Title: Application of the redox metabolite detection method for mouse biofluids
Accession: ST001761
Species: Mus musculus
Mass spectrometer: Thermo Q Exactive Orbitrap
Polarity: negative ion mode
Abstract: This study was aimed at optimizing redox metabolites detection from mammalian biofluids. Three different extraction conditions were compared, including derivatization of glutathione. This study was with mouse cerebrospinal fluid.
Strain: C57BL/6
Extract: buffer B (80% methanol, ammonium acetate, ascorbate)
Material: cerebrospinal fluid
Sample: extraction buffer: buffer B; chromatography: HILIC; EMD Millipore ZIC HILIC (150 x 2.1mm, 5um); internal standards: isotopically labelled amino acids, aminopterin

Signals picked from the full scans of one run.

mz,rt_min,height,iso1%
333.048,4.30,2.5e4,-
362.995,4.30,2.4e4,-
253.020,4.32,2.7e4,-
129.093,4.32,1.5e5,-
128.036,4.32,1.4e5,-
252.075,4.32,2.5e4,-
293.053,4.32,2.2e4,-
187.062,4.32,2.2e4,-
87.046,4.35,1.7e5,-
71.014,4.35,1.6e5,-
149.046,4.35,7.4e4,-
250.980,4.35,3.6e4,-
112.005,4.35,3.0e4,-
153.093,4.35,2.6e4,-
269.213,4.35,2.4e4,-
140.036,4.35,2.4e4,-
363.040,4.35,2.2e4,-
138.020,4.37,1.0e5,-
114.020,4.37,6.5e4,-
443.070,4.37,3.1e4,-
155.047,4.37,2.6e4,-
157.052,4.37,2.5e4,-
190.037,4.40,2.3e5,-
80.966,4.40,1.2e5,-
309.176,4.40,6.3e4,-
221.068,4.40,6.2e4,-
301.022,4.40,4.2e4,-
143.036,4.40,2.8e4,-
194.531,4.40,2.8e4,-
125.901,4.40,2.6e4,-
303.037,4.40,2.5e4,-
215.021,4.42,1.9e5,10
172.026,4.42,3.8e4,-
136.975,4.42,3.0e4,-
240.014,4.42,2.4e4,-
206.068,4.42,2.4e4,-
153.031,4.42,2.3e4,-
286.058,4.42,2.3e4,-
123.009,4.42,2.2e4,-
170.047,4.42,2.2e4,-
100.986,4.45,2.2e5,-
141.068,4.45,1.3e5,-
214.037,4.45,1.0e5,-
73.030,4.45,9.0e4,-
200.175,4.45,7.9e4,-
204.053,4.45,6.5e4,-
335.064,4.45,5.1e4,-
288.074,4.45,3.2e4,-
122.034,4.45,2.9e4,-
93.019,4.45,2.8e4,-
183.104,4.45,2.7e4,-
251.042,4.45,2.5e4,-
151.052,4.45,2.3e4,-
260.042,4.45,2.2e4,-
277.146,4.47,2.7e4,-
111.057,4.47,2.3e4,-
142.015,4.50,1.1e5,-
218.032,4.50,5.1e4,-
159.067,4.50,2.5e4,-
172.959,4.52,1.8e5,-
237.126,4.52,1.6e5,-
216.053,4.52,1.3e5,-
340.206,4.52,7.9e4,10
149.996,4.52,4.1e4,-
133.051,4.52,3.2e4,-
93.019,4.52,2.9e4,-
107.935,4.52,2.6e4,-
353.202,4.55,3.8e4,-
249.026,4.55,3.6e4,-
229.036,4.55,3.6e4,-
198.005,4.55,3.1e4,-
112.041,4.55,2.6e4,-
180.990,4.55,2.5e4,-
307.267,4.55,2.4e4,-
144.976,4.55,2.3e4,-
205.161,4.57,8.0e4,-
179.057,4.57,5.3e4,-
196.012,4.57,4.3e4,-
111.046,4.57,2.7e4,-
182.965,4.57,2.5e4,-
166.019,4.60,1.9e5,-
77.970,4.60,2.5e4,-
167.047,4.60,2.4e4,-
163.041,4.60,2.4e4,-
113.036,4.60,2.3e4,-
125.098,4.60,2.2e4,-
105.020,4.62,1.5e5,-
199.001,4.62,3.1e4,-
246.035,4.62,2.6e4,-
180.034,4.62,2.5e4,-
280.904,4.64,2.2e4,-
112.989,4.65,1.3e5,-
154.948,4.65,7.2e4,-
113.996,4.65,4.3e4,-
119.051,4.65,2.8e4,-
159.104,4.65,2.3e4,-
245.031,4.67,2.1e5,-
212.057,4.67,4.2e4,-
196.029,4.67,2.4e4,-
170.011,4.67,2.3e4,-
201.114,4.67,2.3e4,-
95.981,4.70,1.8e5,-
171.067,4.70,4.7e4,-
137.025,4.70,3.5e4,-
220.047,4.70,3.1e4,-
139.016,4.70,2.2e4,-
199.073,4.70,2.2e4,-
101.061,4.72,1.9e5,-
177.093,4.72,1.6e5,14
98.025,4.72,8.9e4,-
135.046,4.72,5.1e4,-
93.019,4.72,3.2e4,-
149.098,4.72,3.1e4,-
124.041,4.72,3.1e4,-
163.114,4.72,2.9e4,-
234.000,4.72,2.4e4,-
119.036,4.72,2.4e4,-
140.984,4.72,2.3e4,-
213.150,4.72,2.1e4,-
111.009,4.75,1.2e5,-
96.978,4.75,1.2e5,-
130.051,4.75,1.2e5,-
125.025,4.75,2.4e4,-
319.069,4.75,2.2e4,-
167.038,4.75,2.2e4,-
360.059,4.77,3.5e4,-
100.986,4.77,2.3e5,-
213.041,4.77,2.2e5,-
181.015,4.77,9.0e4,-
394.966,4.77,8.4e4,-
239.068,4.77,7.5e4,-
211.026,4.77,5.7e4,-
371.069,4.77,5.1e4,-
166.042,4.77,3.5e4,-
271.019,4.77,3.1e4,-
138.056,4.77,2.2e4,-
103.040,4.80,2.3e5,-
115.004,4.80,2.3e5,-
111.020,4.80,1.8e5,-
129.093,4.80,1.5e5,-
93.019,4.80,3.4e4,-
223.077,4.80,2.8e4,-
210.041,4.80,2.7e4,-
131.072,4.80,2.7e4,-
183.140,4.80,2.6e4,-
125.900,4.80,2.3e4,-
153.031,4.80,2.2e4,-
257.925,4.80,2.2e4,-
206.951,4.83,6.8e4,-
137.968,4.83,6.0e4,-
147.046,4.83,3.3e4,-
161.046,4.83,2.5e4,-
199.135,4.83,2.2e4,-
256.047,4.83,2.2e4,-
227.072,4.85,5.8e4,-
169.015,4.85,4.8e4,-
283.257,4.85,3.1e4,-
210.003,4.85,2.8e4,-
159.103,4.85,2.4e4,-
165.997,4.85,2.3e4,-
166.052,4.85,2.2e4,-
184.969,4.88,3.4e4,-
240.052,4.88,3.3e4,-
236.106,4.88,2.2e4,-
221.156,4.88,2.1e4,-
293.178,4.90,1.8e5,-
166.055,4.90,2.2e5,-
179.991,4.90,9.1e4,-
156.076,4.90,3.9e4,-
265.045,4.90,3.8e4,-
96.985,4.90,3.5e4,-
86.025,4.90,2.7e4,-
132.868,4.90,2.7e4,-
194.940,4.90,2.6e4,-
153.093,4.90,2.5e4,-
137.036,4.93,1.0e5,-
191.021,4.93,9.5e4,-
244.047,4.93,7.4e4,-
173.096,4.93,7.4e4,-
306.059,4.93,7.1e4,-
142.051,4.93,4.0e4,-
207.013,4.93,3.2e4,-
156.944,4.93,2.7e4,-
107.051,4.93,2.6e4,-
230.031,4.93,2.4e4,-
194.083,4.93,2.2e4,-
277.057,4.93,2.2e4,-
322.079,4.93,2.1e4,-
111.020,4.95,2.2e5,-
124.004,4.95,2.1e5,-
117.020,4.95,1.7e5,-
87.046,4.95,1.5e5,-
145.063,4.95,1.0e5,-
291.037,4.95,6.7e4,-
243.063,4.95,5.4e4,-
316.069,4.95,4.5e4,-
293.052,4.95,2.7e4,-
198.005,4.95,2.6e4,-
199.135,4.95,2.4e4,-
231.985,4.95,2.4e4,-
